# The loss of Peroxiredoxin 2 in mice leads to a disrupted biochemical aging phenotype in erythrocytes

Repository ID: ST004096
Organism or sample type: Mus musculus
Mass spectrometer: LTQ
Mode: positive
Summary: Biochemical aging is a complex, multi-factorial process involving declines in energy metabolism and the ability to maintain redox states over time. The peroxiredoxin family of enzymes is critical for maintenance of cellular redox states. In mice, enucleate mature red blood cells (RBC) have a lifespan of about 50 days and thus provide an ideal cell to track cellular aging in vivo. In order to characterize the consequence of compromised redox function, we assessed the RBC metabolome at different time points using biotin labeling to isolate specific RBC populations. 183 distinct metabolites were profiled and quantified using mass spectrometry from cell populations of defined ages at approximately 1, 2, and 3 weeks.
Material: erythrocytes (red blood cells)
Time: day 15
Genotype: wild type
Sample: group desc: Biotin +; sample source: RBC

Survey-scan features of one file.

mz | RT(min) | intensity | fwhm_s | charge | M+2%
766.5 | 0.64 | 1.3e5 | 3 | - | -
125.0 | 0.64 | 1.3e5 | 4 | - | -
510.6 | 0.64 | 1.1e5 | 3 | 1 | -
290.8 | 0.64 | 1.1e5 | 3 | - | -
662.4 | 0.64 | 9.9e4 | 2 | 1 | -
782.4 | 0.64 | 9.5e4 | 4 | 1 | -
730.4 | 0.64 | 9.2e4 | 2 | 1 | -
750.5 | 0.64 | 8.7e4 | 4 | 1 | -
834.5 | 0.64 | 8.2e4 | 3 | 1 | -
564.6 | 0.64 | 8.0e4 | 3 | 1 | -
189.2 | 0.65 | 1.8e6 | 1 | - | -
175.0 | 0.65 | 7.1e5 | 4 | 1 | 8
227.0 | 0.65 | 2.5e5 | 4 | - | -
236.1 | 0.65 | 1.7e5 | 1 | 1 | 19
294.9 | 0.65 | 9.7e4 | 2 | 1 | 13
104.1 | 0.65 | 1.1e6 | 1 | 1 | -
198.1 | 0.65 | 9.2e4 | 1 | - | -
121.1 | 0.66 | 1.2e5 | 1 | - | -
185.0 | 0.66 | 1.2e5 | 2 | - | -
134.1 | 0.66 | 8.4e4 | 2 | - | -
147.1 | 0.66 | 1.7e6 | 2 | 1 | 2
210.1 | 0.67 | 3.2e5 | 3 | - | -
226.1 | 0.67 | 3.0e5 | 3 | - | -
396.9 | 0.67 | 1.4e5 | 3 | 1 | -
99.2 | 0.67 | 9.1e4 | 4 | - | -
277.0 | 0.67 | 9.0e4 | 2 | - | -
117.0 | 0.67 | 9.0e4 | 7 | - | -
131.0 | 0.67 | 8.6e4 | 5 | - | -
383.7 | 0.67 | 8.4e4 | 2 | - | -
285.9 | 0.68 | 1.5e6 | 3 | 1 | 4
258.1 | 0.68 | 9.0e5 | 2 | - | -
170.0 | 0.69 | 1.1e6 | 3 | 1 | 3
205.1 | 0.69 | 5.6e5 | 3 | 1 | -
201.9 | 0.69 | 4.1e5 | 3 | 1 | 18
152.1 | 0.69 | 3.4e5 | 3 | - | -
339.1 | 0.69 | 3.0e5 | 2 | 1 | 8
472.6 | 0.69 | 2.1e5 | 2 | 1 | -
219.9 | 0.69 | 1.5e5 | 2 | 1 | 6
338.2 | 0.69 | 9.7e4 | 2 | - | -
355.3 | 0.69 | 9.3e4 | 2 | - | -
162.2 | 0.69 | 9.2e4 | 2 | - | -
356.9 | 0.69 | 6.7e5 | 2 | 1 | 7
374.9 | 0.69 | 4.1e5 | 2 | 1 | 7
356.1 | 0.69 | 2.4e5 | 2 | - | -
187.9 | 0.69 | 2.0e5 | 2 | - | -
374.0 | 0.69 | 2.0e5 | 2 | - | -
151.1 | 0.69 | 1.4e5 | 5 | - | -
201.1 | 0.69 | 9.8e4 | 3 | - | -
118.1 | 0.70 | 6.6e5 | 3 | 1 | -
176.1 | 0.70 | 2.1e5 | 3 | 1 | -
132.1 | 0.73 | 6.1e5 | 2 | 1 | -
138.1 | 0.73 | 8.2e4 | 2 | - | -
116.1 | 0.76 | 3.7e5 | 2 | - | -
162.1 | 0.76 | 9.6e4 | 2 | - | -
230.1 | 0.79 | 6.6e5 | 3 | 1 | 5
457.1 | 0.79 | 2.0e5 | 3 | 1 | -
306.1 | 0.89 | 1.5e5 | 2 | 1 | -
160.1 | 0.90 | 6.4e5 | 2 | 1 | -
276.1 | 0.92 | 1.2e5 | 2 | 1 | -
219.1 | 1.00 | 8.9e4 | 3 | 1 | -
118.1 | 1.01 | 2.3e5 | 2 | - | -
204.1 | 1.06 | 9.3e5 | 2 | - | -
338.7 | 1.09 | 3.5e5 | 2 | 1 | -
170.0 | 1.09 | 1.1e7 | 2 | 1 | 1
348.1 | 1.10 | 9.4e5 | 2 | 1 | 2
153.1 | 1.13 | 3.7e7 | 2 | 1 | 4
304.8 | 1.13 | 7.4e5 | 2 | 1 | -
304.2 | 1.13 | 5.8e5 | 2 | - | -
338.0 | 1.13 | 5.0e5 | 2 | 1 | 7
150.1 | 1.14 | 4.9e5 | 2 | - | -
308.1 | 1.16 | 1.3e7 | 1 | 1 | 6
614.8 | 1.16 | 8.9e5 | 1 | 1 | 12
114.1 | 1.16 | 2.5e5 | 2 | 1 | -
922.8 | 1.16 | 9.5e4 | 1 | - | -
123.0 | 1.17 | 2.9e5 | 1 | - | -
137.1 | 1.18 | 2.8e5 | 2 | 1 | -
664.0 | 1.24 | 1.9e6 | 2 | 1 | 5
332.7 | 1.24 | 2.4e5 | 2 | 1 | -
262.1 | 1.26 | 2.3e5 | 2 | 1 | 4
383.1 | 1.26 | 7.9e4 | 2 | 1 | 9
202.1 | 1.27 | 9.6e4 | 2 | 1 | 21
124.0 | 1.30 | 1.3e6 | 2 | 1 | 1
360.1 | 1.30 | 1.9e5 | 2 | 1 | 4
290.1 | 1.31 | 7.0e5 | 2 | 1 | -
107.1 | 1.31 | 6.3e5 | 2 | 1 | -
138.9 | 1.31 | 3.7e5 | 2 | 1 | -
307.2 | 1.35 | 2.0e7 | 2 | 1 | 1
186.1 | 1.35 | 1.1e7 | 2 | 1 | 1
613.2 | 1.35 | 7.0e6 | 2 | 1 | 16
185.2 | 1.35 | 5.7e5 | 2 | - | -
919.9 | 1.35 | 3.9e5 | 1 | 1 | -
918.9 | 1.35 | 3.4e5 | 1 | - | -
370.9 | 1.35 | 7.9e4 | 2 | 1 | 12
388.2 | 1.39 | 1.3e5 | 2 | 1 | -
124.1 | 1.44 | 9.3e4 | 9 | - | -
132.1 | 1.46 | 1.4e5 | 2 | - | -
138.2 | 1.50 | 1.2e5 | 2 | - | -
135.1 | 1.50 | 4.3e7 | 2 | 1 | 1
268.9 | 1.51 | 1.3e6 | 2 | 1 | -
268.2 | 1.51 | 2.0e5 | 2 | - | -
